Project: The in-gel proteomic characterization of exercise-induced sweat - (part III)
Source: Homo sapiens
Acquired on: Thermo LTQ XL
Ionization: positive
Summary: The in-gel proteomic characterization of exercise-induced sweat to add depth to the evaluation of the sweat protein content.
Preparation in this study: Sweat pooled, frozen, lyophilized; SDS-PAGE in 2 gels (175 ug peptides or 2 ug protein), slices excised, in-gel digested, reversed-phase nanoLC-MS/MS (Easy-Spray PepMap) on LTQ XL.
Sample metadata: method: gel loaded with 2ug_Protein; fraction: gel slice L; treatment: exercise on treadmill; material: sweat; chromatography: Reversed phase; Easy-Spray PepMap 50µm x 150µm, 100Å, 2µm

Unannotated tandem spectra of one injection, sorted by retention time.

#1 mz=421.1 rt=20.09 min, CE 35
178.1:3
210.0:100
307.1:2
402.4:6
403.3:23
404.0:31
412.1:2

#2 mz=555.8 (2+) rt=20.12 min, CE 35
246.2:15
297.1:10
298.1:7
483.2:26
513.4:100
537.4:27
538.4:47
545.7:7
546.9:36
547.6:9
580.3:7
581.3:10
598.3:27
599.3:7
628.5:67
757.5:7
814.6:25
865.3:14

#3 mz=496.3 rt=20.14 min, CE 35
255.1:28
268.2:6
311.2:11
326.2:30
339.3:25
356.2:6
366.3:5
368.4:7
381.3:8
450.4:5
451.3:8
453.4:100
461.2:15
468.3:6
477.6:13
478.4:36
479.3:76
486.9:10

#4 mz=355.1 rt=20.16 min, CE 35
226.0:7
267.0:100
270.1:7
279.1:3
284.3:3
285.0:14
297.0:11
298.1:8
308.3:4
309.0:19
310.1:2
326.0:8
327.2:5
336.3:12
337.1:32
338.1:5
339.1:5
345.7:2

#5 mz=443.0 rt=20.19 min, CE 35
155.9:7
178.1:3
200.0:37
232.0:9
234.1:3
265.0:27
266.0:100
323.0:16
334.1:2
336.1:13
373.2:4
384.3:2
424.1:3
425.1:12
426.1:39
433.7:2

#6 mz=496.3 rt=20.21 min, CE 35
255.2:23
268.2:9
311.2:6
326.2:26
338.4:6
339.2:22
356.3:6
381.3:8
435.4:5
451.4:7
453.3:100
461.3:14
468.4:8
477.7:12
478.5:31
479.4:71
486.5:10
487.5:6

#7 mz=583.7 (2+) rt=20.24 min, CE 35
469.1:6
485.1:4
489.0:7
503.1:3
513.4:24
514.5:4
539.3:2
544.9:2
547.2:2
564.4:3
565.2:14
566.2:30
567.2:3
573.7:3
575.0:100
636.2:11
637.3:2
654.3:10

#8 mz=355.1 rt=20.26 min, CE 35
226.1:6
267.0:100
269.1:2
270.1:6
279.0:3
284.4:4
285.1:15
297.0:9
298.1:7
308.3:3
309.1:16
310.1:2
326.2:7
327.3:3
336.3:12
337.1:31
338.1:4
339.1:4

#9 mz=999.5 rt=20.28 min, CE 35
496.5:2
513.4:100
579.0:4
980.8:5
981.7:9
982.6:25

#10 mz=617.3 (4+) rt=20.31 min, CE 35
407.8:15
484.2:12
503.0:73
513.2:14
523.1:15
544.0:16
557.3:19
573.1:15
581.0:12
582.5:12
587.2:19
587.9:14
597.0:12
598.7:84
599.3:100
600.2:64
607.8:64
608.6:50

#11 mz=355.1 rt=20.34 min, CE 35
226.0:6
267.0:100
270.2:5
279.3:3
284.4:4
285.0:15
297.1:8
298.2:6
308.4:3
309.1:16
326.1:6
327.2:4
336.2:9
337.1:31
338.1:4
339.1:5

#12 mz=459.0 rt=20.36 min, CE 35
232.1:6
249.5:2
250.2:11
281.0:7
308.1:3
331.1:3
338.0:3
339.0:10
352.1:100
383.0:25
384.2:2
400.0:3
401.2:13
440.5:6
441.2:17
442.0:14
449.8:3

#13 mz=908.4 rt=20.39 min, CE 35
389.3:15
476.4:18
623.4:39
630.3:28
648.5:14
727.4:17
744.6:13
745.6:19
780.6:35
794.0:16
872.7:20
873.6:17
879.9:15
887.9:16
889.6:38
890.5:100
891.5:61
893.5:28

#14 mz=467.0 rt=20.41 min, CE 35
289.9:3
337.1:4
358.0:3
431.1:17
447.1:5
448.2:5
449.2:23
450.1:100
457.6:2

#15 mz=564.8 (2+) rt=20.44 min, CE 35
246.2:16
258.2:5
297.1:10
354.1:13
443.2:10
466.4:6
467.1:7
483.2:22
513.4:100
546.9:25
547.6:9
598.2:20
616.2:12
628.5:87
757.5:12
814.5:27
865.3:12
885.6:13

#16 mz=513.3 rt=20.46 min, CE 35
155.1:8
175.1:32
186.1:5
255.1:8
268.1:37
311.2:36
326.2:8
338.3:7
339.2:44
356.3:14
381.3:5
416.4:6
451.4:6
453.4:31
478.5:11
479.4:18
495.4:53
496.4:100

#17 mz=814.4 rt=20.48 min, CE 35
496.4:2
513.4:100
628.5:3

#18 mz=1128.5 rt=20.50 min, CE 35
496.4:2
513.4:100
628.4:2
999.6:6
1110.7:81
1111.7:2

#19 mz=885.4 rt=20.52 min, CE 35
496.5:3
513.4:100
628.4:3
867.7:2

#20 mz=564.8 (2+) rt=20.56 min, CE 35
246.2:16
297.1:9
354.1:13
373.3:6
443.3:12
466.5:8
467.3:9
483.1:24
513.4:100
546.8:25
547.6:10
598.2:20
616.2:11
628.5:88
757.6:11
814.5:27
865.4:12
885.6:14

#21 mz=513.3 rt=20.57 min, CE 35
155.1:10
175.1:34
255.2:9
268.1:38
311.2:41
326.3:9
338.4:10
339.2:45
356.2:13
381.3:6
416.3:7
451.3:7
453.3:38
478.4:9
479.4:25
494.8:11
495.6:64
496.5:100

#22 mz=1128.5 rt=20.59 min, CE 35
496.4:3
513.3:100
628.5:2
999.7:6
1110.7:82
1111.6:3

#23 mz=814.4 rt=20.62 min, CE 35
496.5:2
513.4:100
628.6:4

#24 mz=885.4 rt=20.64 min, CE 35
496.4:3
513.4:100
867.4:3

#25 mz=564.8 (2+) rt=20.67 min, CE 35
246.2:16
258.2:6
297.1:9
354.1:12
443.4:9
467.1:13
483.2:23
513.4:100
547.1:26
555.8:6
581.4:6
598.2:20
616.3:12
628.5:87
757.5:12
814.5:25
865.3:12
885.5:13

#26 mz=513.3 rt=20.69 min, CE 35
155.0:9
175.1:32
186.2:4
255.1:9
268.1:34
311.3:38
326.2:8
339.1:46
356.3:15
357.4:4
381.3:6
416.3:6
451.3:6
453.3:29
478.5:8
479.4:20
495.3:57
496.3:100

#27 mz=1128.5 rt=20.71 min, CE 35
513.4:100
999.7:5
1110.6:82
1111.6:3

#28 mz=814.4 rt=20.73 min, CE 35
496.4:2
513.5:100
628.5:4

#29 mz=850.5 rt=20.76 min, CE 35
310.3:8
314.2:12
420.3:29
421.4:32
438.2:18
537.4:15
541.3:12
573.3:10
576.2:9
588.4:13
608.5:100
659.5:10
704.5:17
789.7:23
814.7:12
831.3:10
832.6:26
833.6:22

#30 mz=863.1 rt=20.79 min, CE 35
618.6:10
711.8:11
715.9:9
748.1:33
749.1:39
764.3:23
765.4:15
800.5:10
805.0:11
813.2:13
813.8:21
818.4:28
826.5:13
828.6:13
842.6:17
844.4:100
845.3:73
846.3:26
